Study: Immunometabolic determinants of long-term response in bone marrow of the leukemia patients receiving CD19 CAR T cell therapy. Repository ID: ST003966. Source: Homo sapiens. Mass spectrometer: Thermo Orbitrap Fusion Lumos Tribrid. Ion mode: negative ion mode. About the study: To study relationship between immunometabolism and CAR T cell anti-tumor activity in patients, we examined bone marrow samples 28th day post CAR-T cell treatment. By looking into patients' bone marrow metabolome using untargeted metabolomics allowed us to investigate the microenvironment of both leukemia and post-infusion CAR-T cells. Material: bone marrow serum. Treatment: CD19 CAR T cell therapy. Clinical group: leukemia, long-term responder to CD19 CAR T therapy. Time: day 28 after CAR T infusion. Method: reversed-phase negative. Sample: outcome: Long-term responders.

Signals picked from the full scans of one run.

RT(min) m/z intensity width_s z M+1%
12.90 681.0387 6.5e5 8 - -
12.90 438.9834 6.5e5 18 - -
12.90 653.0072 6.4e5 6 - -
12.90 504.9930 6.4e5 19 - -
12.90 673.0149 5.8e5 6 - -
12.90 498.9837 5.8e5 21 - -
12.90 574.9963 5.7e5 17 - -
12.90 571.0224 5.7e5 24 - -
12.90 609.0002 5.6e5 9 - -
12.90 743.0309 5.6e5 7 - -
12.90 759.0316 5.6e5 5 - -
12.90 641.0464 5.4e5 5 - -
12.90 727.0236 5.3e5 21 - -
12.90 328.9855 5.3e5 77 - -
12.90 294.9828 4.8e5 4 - -
12.90 631.0233 4.7e5 6 - -
12.90 292.9857 4.6e5 12 - -
12.90 401.0236 4.6e5 7 - -
12.90 575.0353 4.5e5 4 - -
12.90 738.5086 4.4e5 10 - -
12.90 576.9934 4.4e5 14 - -
12.90 231.0054 4.2e5 5 - -
12.90 722.5138 4.2e5 11 2 126
12.90 856.6045 3.6e5 4 - -
12.91 511.0028 1.2e6 38 - -
12.91 560.9996 1.2e6 20 - -
12.91 540.9929 1.1e6 13 - -
12.91 478.9964 1.1e6 40 - -
12.91 645.0204 1.1e6 18 - -
12.91 507.0088 1.0e6 30 - -
12.91 607.0228 1.0e6 24 - -
12.91 420.9928 9.7e5 65 - -
12.91 539.0158 8.5e5 26 - -
12.91 625.0133 8.3e5 24 - -
12.91 218.9884 8.2e5 58 - -
12.91 526.9969 8.1e5 30 - -
12.91 311.1689 8.0e5 18 - -
12.91 508.9865 7.6e5 20 - -
12.91 600.9934 7.5e5 7 - -
12.91 268.9852 7.4e5 78 - -
12.91 701.0235 7.3e5 16 - -
12.91 689.0255 7.1e5 18 - -
12.91 599.0157 7.0e5 20 - -
12.91 697.0121 6.9e5 10 - -
12.91 551.0155 6.6e5 20 - -
12.91 496.9872 6.6e5 30 - -
12.91 621.0003 6.6e5 15 - -
12.91 162.9824 6.6e5 30 - -
12.91 520.9865 6.3e5 19 - -
12.91 568.9861 6.2e5 7 - -
12.91 675.0101 6.2e5 13 - -
12.91 610.9967 5.9e5 9 - -
12.91 146.9875 5.9e5 79 - -
12.91 180.9895 5.9e5 33 - -
12.91 472.9869 5.9e5 29 - -
12.91 598.9970 5.7e5 24 - -
12.91 564.9930 5.3e5 7 - -
12.91 162.9988 5.3e5 50 - -
12.91 128.9968 4.8e5 78 - -
12.91 200.9980 4.8e5 35 - -
12.91 542.9903 4.8e5 18 - -
12.91 462.9842 4.8e5 32 - -
12.91 454.9773 4.8e5 28 - -
12.91 536.9805 4.7e5 5 - -
12.91 569.0047 4.7e5 8 - -
12.91 236.9793 4.5e5 10 - -
12.91 553.0319 4.4e5 5 - -
12.92 194.9884 1.0e6 51 - -
12.92 316.9481 9.2e5 7 - -
12.92 699.0291 6.7e5 13 - -
12.92 584.9988 5.9e5 12 - -
12.92 421.2271 5.6e5 4 - -
12.92 180.9731 5.2e5 4 - -
12.92 471.0275 4.8e5 2 - -
12.93 871.5511 6.7e5 6 - -
12.96 260.9162 1.0e6 2 - -
12.96 476.8346 1.0e6 2 - -
12.96 136.8946 4.7e5 2 - -
12.97 390.8420 1.0e6 4 - -
12.97 556.7778 1.0e6 4 - -
12.97 477.8328 9.5e5 2 - -
12.97 261.9140 9.4e5 18 - -
12.97 626.7619 9.3e5 2 - -
12.97 627.7601 7.8e5 3 1 64
12.97 411.8413 5.0e5 10 - -
12.97 412.8398 4.9e5 2 - -
12.97 133.9236 4.8e5 17 - -
12.97 774.6925 4.5e5 4 1 78
12.97 113.9262 2.9e5 12 - -
12.98 296.8699 1.0e6 7 - -
12.98 483.7756 1.0e6 7 - -
12.98 557.7761 9.5e5 8 - -
12.98 708.7015 8.5e5 7 1 59
12.98 346.8498 8.2e5 7 - -
12.98 705.7071 7.0e5 6 - -
12.98 333.8252 7.0e5 13 - -
12.98 678.7098 3.7e5 7 - -
12.98 130.9397 3.3e5 11 - -
12.98 300.8619 2.6e5 8 - -
12.98 128.9285 2.5e5 9 - -
12.99 707.7032 9.9e5 7 - -
12.99 855.6345 6.4e5 6 1 85
12.99 854.6362 5.5e5 5 - -
12.99 481.7560 4.6e5 9 - -
12.99 934.5781 3.5e5 5 - -
12.99 208.8698 3.5e5 7 - -
12.99 679.7077 3.5e5 7 - -
12.99 150.9164 3.3e5 10 - -
12.99 853.6382 2.7e5 3 - -
12.99 666.6728 2.5e5 8 - -
12.99 827.6377 2.4e5 7 - -
12.99 677.7123 2.3e5 6 - -
12.99 664.6769 1.9e5 6 - -
13.00 706.7051 1.0e6 7 - -
13.00 936.5754 9.4e5 5 1 81
13.00 150.9345 8.4e5 10 - -
13.00 347.8501 5.9e5 8 - -
13.00 496.7785 5.7e5 7 1 41
13.00 252.8597 5.3e5 7 - -
13.00 788.1458 4.4e5 4 1 78
13.00 206.8743 4.2e5 7 - -
13.00 746.6161 4.0e5 6 - -
13.00 784.6514 3.7e5 3 - -
13.00 196.9218 3.7e5 7 - -
13.00 680.7054 3.6e5 7 - -
13.00 253.8575 3.4e5 8 - -
13.00 207.8722 3.3e5 8 - -
13.00 747.6144 3.2e5 6 - -
13.00 629.6873 3.2e5 7 - -
13.00 630.6855 3.1e5 6 - -
13.00 635.6986 2.9e5 8 - -
13.00 760.6490 2.9e5 6 - -
13.00 487.7677 2.8e5 7 - -
13.00 828.6342 2.8e5 5 1 84
13.00 612.7180 2.8e5 6 1 55
13.00 628.6894 2.8e5 5 - -
13.00 748.6121 2.7e5 5 1 61
13.00 681.7043 2.6e5 7 - -
13.00 744.6209 2.5e5 5 - -
13.00 631.6831 2.4e5 5 - -
13.00 937.0732 2.3e5 4 - -
13.00 596.6916 2.2e5 6 - -
13.00 461.7932 2.2e5 6 - -
13.00 712.6877 2.0e5 3 2 126
13.00 134.9372 1.9e5 7 - -
13.00 497.7570 1.8e5 7 - -
13.01 251.8621 8.8e5 9 - -
13.01 563.7184 8.6e5 7 - -
13.01 862.5738 6.7e5 5 - -
13.01 487.7875 6.5e5 8 - -
13.01 863.5718 6.4e5 5 - -
13.01 935.5768 6.1e5 5 - -
13.01 313.8628 5.5e5 9 - -
13.01 486.7899 5.0e5 11 - -
13.01 861.5758 4.9e5 5 - -
13.01 711.6496 4.4e5 5 - -
13.01 632.7051 3.8e5 7 - -
13.01 782.6318 3.6e5 6 1 68
13.01 718.6374 2.7e5 5 1 64
13.01 700.6817 2.5e5 5 2 64
13.01 610.7225 2.5e5 6 - -
13.01 860.5779 2.4e5 4 - -
13.01 295.8660 2.3e5 6 - -
13.01 938.0722 2.2e5 4 - -
13.01 1087.5005 2.2e5 3 - -
13.01 714.6793 2.1e5 4 - -
13.01 699.1850 2.1e5 4 2 94
13.01 773.6488 2.0e5 4 2 149
13.01 924.0759 2.0e5 3 2 113
13.01 936.0754 2.0e5 4 - -
13.01 597.6884 1.9e5 6 - -
13.01 1005.5602 1.8e5 3 - -
13.01 367.7822 1.8e5 9 - -
13.01 977.5648 1.6e5 5 - -
13.02 299.8632 1.1e6 9 - -
13.02 712.6478 7.9e5 6 - -
13.02 864.5703 5.8e5 5 1 61
13.02 745.6185 3.7e5 5 - -
13.02 462.7905 2.4e5 9 - -
13.02 847.6129 1.9e5 4 2 117
13.03 521.7327 2.0e5 4 - -
13.03 1086.5014 1.9e5 4 - -
13.03 778.6162 1.6e5 3 - -
13.03 717.6388 4.4e5 5 - -
13.03 761.6471 3.1e5 5 1 65
13.03 754.6950 2.4e5 4 - -
13.03 999.4665 1.7e5 3 - -
13.04 633.7028 6.7e5 7 - -
13.04 119.9263 6.5e5 11 - -
13.04 634.7009 4.7e5 6 - -
13.04 254.8756 3.9e5 7 - -
13.04 606.7644 3.7e5 5 - -
13.04 603.7698 3.1e5 6 - -
13.04 759.6513 2.8e5 5 - -
13.04 417.7838 2.6e5 7 - -
13.04 781.6323 2.4e5 5 - -
13.04 1100.4212 1.7e5 10 - -
13.04 752.6977 1.7e5 4 - -
13.04 598.6854 1.7e5 5 - -
13.05 455.8386 8.0e5 5 - -
